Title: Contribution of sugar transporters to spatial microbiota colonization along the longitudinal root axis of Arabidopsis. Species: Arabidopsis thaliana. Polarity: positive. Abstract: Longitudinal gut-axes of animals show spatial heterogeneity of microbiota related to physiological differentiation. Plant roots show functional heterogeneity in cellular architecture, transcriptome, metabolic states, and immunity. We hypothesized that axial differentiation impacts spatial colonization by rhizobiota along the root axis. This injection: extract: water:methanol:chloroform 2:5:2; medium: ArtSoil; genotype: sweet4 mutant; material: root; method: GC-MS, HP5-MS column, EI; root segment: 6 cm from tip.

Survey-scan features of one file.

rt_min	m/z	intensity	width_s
13.57	89.0	3.1e3	6
13.57	91.0	3.1e3	3
13.57	185.0	2.1e3	2
13.57	255.0	2.9e3	2
13.57	345.2	5.0e3	3
13.57	163.0	3.7e3	2
13.57	317.1	3.5e3	2
13.57	175.0	2.9e3	5
13.57	177.0	2.3e3	2
13.58	169.1	8.5e3	1
13.58	143.0	7.6e3	2
13.58	331.1	4.1e3	2
13.58	318.1	4.0e3	2
13.58	215.0	3.2e3	2
13.58	81.0	2.4e3	2
13.58	271.1	2.1e3	2
13.58	170.0	2.1e3	3
13.58	392.1	2.1e3	2
13.62	292.1	1.6e4	2
13.62	277.1	2.0e3	2
13.62	333.1	3.9e3	2
13.64	204.1	1.2e4	2
13.65	152.0	2.5e3	3
13.68	201.1	3.5e3	2
13.68	317.1	5.4e3	2
13.68	146.1	3.7e3	2
13.68	220.0	2.7e3	2
13.69	295.1	1.2e4	2
13.69	221.0	4.4e3	2
13.69	251.0	2.3e3	2
13.69	247.1	8.1e3	2
13.69	257.1	3.7e3	3
13.69	356.1	2.1e3	2
13.69	97.0	2.0e3	6
13.70	188.0	3.1e3	3
13.70	299.0	2.8e3	3
13.71	174.0	1.9e3	4
13.74	307.1	5.2e3	2
13.74	305.1	5.2e3	2
13.74	204.0	4.4e3	2
13.74	276.1	2.2e3	3
13.74	306.0	2.1e3	2
13.75	205.1	5.9e3	2
13.75	189.0	4.2e3	2
13.75	333.1	5.1e3	2
13.75	277.1	3.7e3	2
13.75	331.1	2.0e3	2
13.75	334.1	1.9e3	2
13.75	146.1	3.6e3	2
13.80	118.0	5.3e3	2
13.80	280.1	3.5e3	2
13.80	309.0	3.0e3	2
13.83	121.0	2.0e3	2
13.83	214.1	2.9e3	2
13.83	116.0	3.1e3	2
13.84	174.0	2.5e3	2
13.84	307.1	2.0e3	2
13.84	244.1	6.1e3	2
13.84	172.1	3.5e3	2
13.85	334.2	1.1e4	2
13.85	128.1	6.5e3	2
13.85	392.2	5.8e3	3
13.85	218.0	2.1e3	3
13.85	245.1	2.0e3	2
13.85	258.1	2.9e3	2
13.85	302.1	3.8e3	4
13.85	276.0	2.8e3	3
13.87	204.1	1.0e4	2
13.87	205.1	2.7e3	3
13.89	355.1	1.1e4	2
13.89	221.1	1.0e4	2
13.89	281.0	5.8e3	2
13.89	207.0	5.7e3	3
13.89	400.9	3.7e3	2
13.89	295.0	2.0e3	2
13.89	341.0	6.9e3	2
13.89	431.1	5.8e3	2
13.90	146.1	4.2e3	4
13.90	118.0	2.3e3	2
13.92	246.1	4.0e3	2
13.92	299.0	2.9e3	2
13.92	270.1	2.8e3	2
13.92	305.1	2.5e3	2
13.92	227.0	1.9e3	2
13.95	109.0	2.3e3	4
13.95	199.1	8.1e3	3
13.96	200.0	2.3e3	3
13.97	142.1	5.8e3	3
13.97	217.1	1.4e4	4
13.97	218.1	4.5e3	3
13.97	189.0	3.8e3	4
13.97	174.1	3.6e3	2
13.98	219.0	2.6e3	4
13.99	256.1	4.3e3	2
13.99	146.1	4.4e3	4
13.99	157.1	5.6e3	2
14.00	117.0	7.9e3	4
14.00	141.0	2.0e3	3
14.00	333.1	6.0e3	2
14.00	292.1	4.0e3	2
